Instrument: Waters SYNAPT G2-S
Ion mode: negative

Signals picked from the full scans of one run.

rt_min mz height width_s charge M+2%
0.07 283.264 4.0e2 1 - -
0.10 283.264 4.5e2 1 - -
0.11 141.018 3.6e2 2 - -
0.14 255.233 3.1e2 2 - -
0.20 154.946 2.5e2 2 - -
0.28 223.028 1.9e2 4 - -
0.34 218.007 2.2e2 3 - -
0.35 172.958 2.4e2 3 - -
0.40 59.014 1.8e2 2 - -
0.43 154.947 2.6e2 3 - -
0.44 283.265 4.7e2 5 - -
0.44 232.926 1.9e2 1 - -
0.48 255.233 4.2e2 2 - -
0.50 141.017 4.0e2 1 - -
0.51 218.007 1.9e2 1 - -
0.52 154.947 2.7e2 1 - -
0.53 154.949 2.4e2 4 - -
0.54 82.954 2.2e2 4 - -
0.57 255.233 2.7e2 3 - -
0.59 172.958 2.5e2 1 - -
0.72 218.006 1.9e2 2 - -
0.74 255.234 3.8e2 1 - -
0.77 255.234 3.1e2 1 - -
0.78 116.973 1.8e2 3 - -
0.80 154.948 3.1e2 1 - -
0.80 223.028 2.2e2 1 - -
0.83 283.265 5.6e2 2 - -
0.86 141.017 3.5e2 1 - -
0.90 154.950 1.8e2 3 - -
0.92 172.958 2.2e2 3 - -
0.97 255.232 4.0e2 1 - -
0.98 82.954 2.0e2 1 - -
0.98 255.235 2.2e2 2 - -
1.01 154.947 2.8e2 4 - -
1.01 283.265 3.9e2 5 - -
1.02 82.955 1.9e2 2 - -
1.03 172.958 2.4e2 1 - -
1.03 232.925 2.1e2 2 - -
1.04 154.948 3.4e2 2 - -
1.10 146.083 4.7e2 5 - -
1.10 183.068 2.6e2 1 - -
1.11 220.120 2.9e2 4 - -
1.17 183.068 2.3e2 2 - -
1.25 172.959 2.1e2 2 - -
1.27 201.026 1.8e2 1 - -
1.27 283.265 5.5e2 2 1 -
1.31 255.233 3.1e2 4 - -
1.31 154.948 2.2e2 3 - -
1.31 82.955 2.1e2 4 - -
1.37 141.017 2.7e2 1 - -
1.37 218.007 2.1e2 5 - -
1.39 283.264 4.2e2 3 - -
1.39 172.958 2.4e2 5 - -
1.40 154.946 2.4e2 1 - -
1.40 232.925 2.4e2 1 - -
1.42 141.018 4.2e2 1 - -
1.49 218.007 2.2e2 1 - -
1.52 154.947 2.4e2 3 - -
1.60 59.014 1.8e2 1 - -
1.60 283.264 5.4e2 2 - -
1.61 255.233 3.5e2 1 - -
1.70 223.028 1.8e2 3 - -
1.72 141.016 3.5e2 2 - -
1.73 172.957 2.2e2 2 - -
1.78 115.076 9.9e2 1 - -
1.78 255.234 4.5e2 1 - -
1.81 115.076 1.2e3 3 - -
1.81 589.300 2.4e2 2 - -
1.81 611.287 2.1e2 3 - -
1.82 591.300 2.9e2 1 - -
1.83 848.478 2.9e2 1 - -
1.85 219.855 2.3e2 4 - -
1.86 164.836 3.9e2 4 - -
1.86 197.808 8.7e2 3 - -
1.86 195.811 6.1e2 3 - -
1.86 199.804 3.3e2 2 - -
1.87 160.842 1.4e3 4 - -
1.87 162.839 1.1e3 3 - -
1.87 221.853 1.8e2 3 - -
1.91 141.017 3.6e2 2 - -
1.94 255.234 2.2e2 2 - -
1.94 218.005 1.9e2 1 - -
1.98 154.947 2.0e2 1 - -
1.98 232.925 2.0e2 2 - -
2.00 82.954 2.1e2 3 - -
2.00 172.959 2.0e2 5 - -
2.04 218.006 1.8e2 3 - -
2.10 255.234 3.3e2 4 - -
2.11 141.017 3.9e2 1 - -
2.15 141.017 2.9e2 2 - -
2.16 201.027 1.9e2 3 - -
2.18 255.236 2.4e2 2 - -
2.19 116.973 1.8e2 5 - -
2.22 154.948 2.0e2 5 - -
2.27 255.234 3.7e2 1 - -
2.40 284.267 2.0e2 1 - -
2.42 283.264 5.3e2 3 - -
2.48 59.013 1.9e2 1 - -
2.49 116.972 1.8e2 3 - -
2.49 232.926 2.2e2 1 - -
2.51 141.017 4.6e2 1 - -
2.53 255.234 2.8e2 6 - -
2.56 154.948 2.2e2 3 - -
2.57 218.008 1.9e2 4 - -
2.58 82.955 2.9e2 1 - -
2.62 255.234 3.1e2 2 - -
2.71 283.266 4.4e2 5 - -
2.71 255.237 2.9e2 1 - -
2.71 141.018 3.8e2 1 - -
2.74 172.958 2.9e2 1 - -
2.76 232.927 2.8e2 1 - -
2.76 183.068 1.8e2 1 - -
2.78 218.008 2.5e2 1 - -
2.78 232.926 2.0e2 1 - -
2.81 172.959 1.9e2 3 - -
2.83 255.236 3.0e2 2 - -
2.83 59.014 1.9e2 1 - -
2.87 141.018 3.7e2 1 - -
2.91 283.266 4.7e2 3 - -
2.91 255.233 3.8e2 5 - -
2.93 154.948 1.8e2 2 - -
2.98 232.926 2.2e2 2 - -
2.98 255.236 2.0e2 2 - -
2.98 154.949 2.0e2 4 - -
2.99 82.955 2.6e2 2 - -
3.05 141.018 3.9e2 1 - -
3.06 116.973 1.9e2 2 - -
3.10 172.959 2.3e2 4 - -
3.16 255.233 2.3e2 3 - -
3.23 218.008 1.9e2 3 - -
3.24 255.235 3.1e2 2 - -
3.26 82.955 2.6e2 2 - -
3.27 59.014 2.5e2 2 - -
3.27 218.007 1.8e2 3 - -
3.29 283.268 4.4e2 1 - -
3.30 154.948 3.4e2 1 - -
3.32 255.234 2.8e2 5 - -
3.36 223.029 1.9e2 2 - -
3.39 116.972 1.9e2 2 - -
3.43 154.948 2.8e2 2 - -
3.46 255.234 3.5e2 3 - -
3.47 283.265 4.8e2 5 - -
3.48 172.959 3.0e2 2 - -
3.57 59.014 2.2e2 7 - -
3.59 174.994 1.8e2 1 - -
3.60 154.948 3.1e2 1 - -
3.61 232.926 2.7e2 3 - -
3.61 141.017 3.6e2 2 - -
3.61 201.026 2.0e2 4 - -
3.64 172.959 2.9e2 2 - -
3.71 255.235 3.6e2 2 - -
3.72 283.266 4.8e2 4 - -
3.73 116.972 2.1e2 5 - -
3.74 141.017 3.7e2 1 - -
3.79 283.266 3.8e2 3 - -
3.79 172.959 2.0e2 3 - -
3.84 255.234 3.5e2 1 - -
3.84 173.012 2.1e2 2 - -
3.85 154.947 1.9e2 5 - -
3.86 255.230 2.4e2 1 - -
3.92 283.265 5.4e2 3 - -
3.97 255.231 2.0e2 3 - -
4.01 116.972 2.1e2 3 - -
4.02 141.017 2.9e2 1 - -
4.02 201.025 2.4e2 3 - -
4.05 154.947 1.8e2 2 - -
4.10 255.233 2.4e2 9 - -
4.11 218.006 1.8e2 6 - -
4.13 154.946 2.5e2 1 - -
4.13 82.954 2.3e2 1 - -
4.13 255.230 1.9e2 2 - -
4.15 283.264 4.9e2 2 - -
4.16 172.957 2.2e2 1 - -
4.23 255.232 2.4e2 5 - -
4.25 172.957 1.8e2 2 - -
4.33 920.643 1.9e2 5 - -
4.34 201.026 2.1e2 5 - -
4.35 158.119 2.6e2 2 - -
4.35 144.111 7.4e2 2 - -
4.36 183.067 2.0e2 3 - -
4.36 255.232 2.7e2 2 - -
4.37 143.108 5.1e3 7 - -
4.37 346.223 2.4e2 3 - -
4.38 242.212 3.3e2 5 - -
4.38 633.432 3.0e2 3 - -
4.39 59.014 2.5e2 2 - -
4.39 430.315 2.3e2 4 - -
4.40 225.110 2.3e2 5 - -
4.40 301.097 2.2e2 3 - -
4.46 172.958 2.1e2 2 - -
4.48 255.232 3.0e2 2 - -
4.48 82.954 1.9e2 2 - -
4.51 255.235 2.9e2 2 - -
4.52 201.026 2.0e2 3 - -
4.61 283.264 4.5e2 2 - -
4.61 255.233 2.9e2 7 - -
4.67 283.264 4.7e2 3 - -
4.71 141.017 2.5e2 2 - -
4.71 154.948 2.2e2 3 - -
4.72 172.957 1.9e2 1 - -
4.73 183.067 1.8e2 3 - -
4.75 59.014 2.2e2 2 - -
4.76 154.948 2.0e2 3 - -
4.79 172.958 1.9e2 2 - -
4.79 255.233 3.2e2 5 - -
4.81 82.954 2.0e2 3 - -
4.82 154.947 1.8e2 2 - -
4.86 174.993 1.8e2 4 - -
4.89 283.263 4.6e2 4 - -
4.95 141.017 4.1e2 1 - -
4.98 172.957 2.5e2 6 - -
5.00 283.263 4.6e2 2 - -
5.07 283.262 3.5e2 1 - -
5.11 283.264 5.8e2 2 - -
5.13 232.925 2.4e2 1 - -
5.14 255.232 3.2e2 8 - -
5.15 141.017 3.9e2 2 - -
5.15 172.957 2.1e2 5 - -
5.15 232.924 2.1e2 3 - -
5.16 154.947 2.3e2 7 - -
5.16 82.954 2.0e2 5 - -
5.17 218.006 2.1e2 2 - -
5.19 201.025 1.9e2 4 - -
5.20 141.016 3.7e2 3 - -
5.22 116.972 1.8e2 2 - -
5.24 255.233 2.7e2 2 - -
5.25 174.993 1.9e2 2 - -
5.35 283.268 2.8e2 2 - -
5.38 232.925 2.8e2 1 - -
5.38 116.973 2.2e2 2 - -
5.39 141.018 3.1e2 2 - -
5.41 232.926 3.2e2 1 - -
5.44 255.233 2.9e2 3 - -
5.45 283.269 2.8e2 2 - -
5.45 82.955 2.4e2 4 - -
5.46 255.235 2.5e2 2 - -
5.49 172.959 1.9e2 4 - -
5.50 283.265 3.9e2 7 - -
5.55 82.954 1.9e2 3 - -
5.56 223.029 2.0e2 3 - -
5.58 141.018 2.6e2 2 - -
5.63 154.948 2.4e2 2 - -
5.64 218.007 1.8e2 4 - -
5.68 82.954 2.1e2 2 - -
5.69 255.235 2.3e2 3 - -
5.70 232.977 1.9e2 2 - -
5.73 141.017 2.9e2 3 - -
5.77 232.925 2.0e2 6 - -
5.84 82.954 2.6e2 2 - -
5.89 232.925 2.1e2 5 - -
5.90 218.006 2.1e2 3 - -
5.90 116.973 2.0e2 8 - -
5.92 255.233 3.4e2 3 - -
5.96 82.954 2.0e2 1 - -
5.96 255.234 2.9e2 3 - -
5.99 283.264 6.4e2 3 1 -
6.00 172.958 2.8e2 1 - -
6.04 154.947 2.6e2 1 - -
6.06 141.017 3.6e2 4 - -
6.08 116.973 2.4e2 2 - -
6.09 232.923 2.2e2 3 - -
6.11 172.958 2.0e2 2 - -
6.23 154.947 2.2e2 2 - -
6.26 82.954 2.5e2 1 - -
6.29 255.232 3.0e2 3 - -
6.29 232.923 1.8e2 2 - -
6.34 255.233 3.3e2 2 - -
6.39 141.017 2.9e2 4 - -
6.44 283.264 6.2e2 3 - -
6.44 154.947 3.0e2 2 - -
6.44 201.028 1.9e2 1 - -
6.47 172.958 2.4e2 2 - -
6.49 116.972 1.9e2 3 - -
6.51 232.924 1.8e2 3 - -
6.54 116.972 2.2e2 1 - -
6.54 283.264 3.6e2 3 - -
6.55 232.925 2.0e2 2 - -
6.57 141.017 4.0e2 4 - -
6.57 59.014 2.0e2 2 - -
6.58 116.972 2.1e2 2 - -
6.60 255.233 2.3e2 3 - -
6.60 232.923 1.9e2 2 - -
6.61 116.972 2.3e2 1 - -
6.65 283.264 4.8e2 3 - -
6.69 255.234 2.4e2 1 - -
6.70 232.925 2.3e2 2 - -
6.74 283.266 4.6e2 2 - -
6.75 172.958 2.4e2 1 - -
6.81 172.958 2.4e2 2 - -
6.84 283.263 3.3e2 3 - -
6.87 255.234 3.5e2 2 - -
6.89 154.948 2.8e2 4 - -
6.89 173.014 2.1e2 2 - -
6.91 255.234 3.3e2 3 - -
6.95 82.954 2.1e2 5 - -
7.05 172.958 2.2e2 3 - -
7.06 223.030 1.9e2 3 - -
7.16 255.233 3.7e2 7 - -
7.20 82.954 2.2e2 1 - -
7.21 218.007 2.4e2 3 - -
7.23 255.232 4.2e2 1 - -
7.26 283.264 7.0e2 9 - -
7.28 218.007 1.9e2 3 - -
7.32 154.946 2.0e2 1 - -
7.32 141.017 3.3e2 8 - -
7.35 255.231 2.6e2 2 - -
7.37 232.924 1.8e2 3 - -
7.38 283.261 5.0e2 1 - -
7.39 255.234 3.0e2 2 - -
7.40 172.957 2.7e2 2 - -
7.44 141.017 4.0e2 2 - -
7.44 82.954 2.1e2 2 - -
7.46 172.958 2.2e2 3 - -
7.48 59.013 1.8e2 1 - -
7.50 283.263 6.1e2 3 - -
7.53 154.947 3.1e2 3 - -
7.53 255.232 3.8e2 3 - -
7.53 84.951 1.8e2 1 - -
7.56 255.234 2.1e2 2 - -
7.59 141.017 2.4e2 2 - -
7.60 232.924 2.0e2 2 - -
7.64 255.232 3.4e2 3 - -
7.77 283.266 1.8e2 1 - -
7.78 172.957 2.0e2 3 - -
7.89 232.923 2.1e2 1 - -
7.91 154.947 2.1e2 3 - -
7.92 116.972 1.8e2 5 - -
7.92 183.066 1.8e2 1 - -
7.93 172.957 2.1e2 1 - -
7.93 255.232 3.2e2 1 - -
8.05 255.231 2.6e2 6 - -
8.08 255.233 2.3e2 2 - -
8.13 172.957 2.3e2 3 - -
8.13 154.947 2.2e2 2 - -
8.14 82.954 1.9e2 3 - -
8.21 283.262 3.9e2 1 - -
8.24 82.954 1.8e2 4 - -
8.28 283.265 4.1e2 4 - -
8.29 218.007 1.9e2 2 - -
8.30 116.973 2.1e2 4 - -
8.31 255.233 2.6e2 2 - -
8.32 183.066 2.2e2 1 - -
8.34 232.923 2.2e2 2 - -
8.34 154.948 2.0e2 2 - -
8.38 154.947 2.3e2 3 - -
8.41 141.017 4.1e2 4 - -
8.44 172.958 2.6e2 3 - -
8.45 218.005 2.0e2 1 - -
8.47 255.232 2.8e2 2 - -
8.47 141.016 3.3e2 1 - -
8.48 59.014 2.4e2 3 - -
8.50 172.957 2.3e2 2 - -
8.55 82.954 2.1e2 1 - -
8.58 283.263 4.1e2 2 - -
8.63 154.947 1.8e2 4 - -
8.69 154.949 2.0e2 2 - -
8.70 232.924 2.1e2 2 - -
8.73 218.008 1.8e2 2 - -
8.74 255.232 2.1e2 3 - -
8.74 82.955 2.0e2 1 - -
8.77 255.230 1.9e2 3 - -
8.77 141.016 3.1e2 2 - -
8.85 172.958 2.6e2 4 - -
8.90 284.268 1.9e2 3 - -
8.91 116.972 2.8e2 1 - -
8.92 154.947 2.5e2 5 - -
9.01 255.233 4.1e2 2 - -
9.02 141.017 2.3e2 5 - -
9.07 116.973 2.4e2 4 - -
9.07 82.954 2.2e2 3 - -
9.11 172.958 2.2e2 2 - -
9.12 232.925 2.3e2 2 - -
9.13 154.947 2.5e2 1 - -
9.14 116.973 1.9e2 4 - -
9.17 218.007 2.0e2 2 - -
9.30 283.265 4.8e2 1 - -
9.31 154.949 1.9e2 2 - -
9.34 255.232 3.7e2 2 - -
9.41 141.017 2.9e2 2 - -
9.42 232.924 1.9e2 1 - -
9.43 283.261 2.2e2 1 - -
9.46 172.957 2.1e2 6 - -
9.47 255.233 3.4e2 1 - -
9.51 141.016 2.5e2 3 - -
9.52 154.947 2.7e2 4 - -
9.55 59.013 2.1e2 1 - -
9.55 223.027 1.9e2 2 - -
9.57 141.016 3.0e2 2 - -
9.62 283.263 3.9e2 2 - -
9.68 255.233 2.7e2 2 - -
9.73 255.232 2.9e2 3 - -
9.75 116.974 2.0e2 2 - -
9.76 283.263 3.6e2 2 - -
9.76 141.018 3.3e2 1 - -
9.77 183.065 1.8e2 4 - -
9.79 154.948 2.0e2 2 - -
9.86 141.017 2.9e2 3 - -
9.91 116.973 1.9e2 3 - -
9.91 283.265 3.8e2 1 - -
9.95 284.267 1.9e2 2 - -
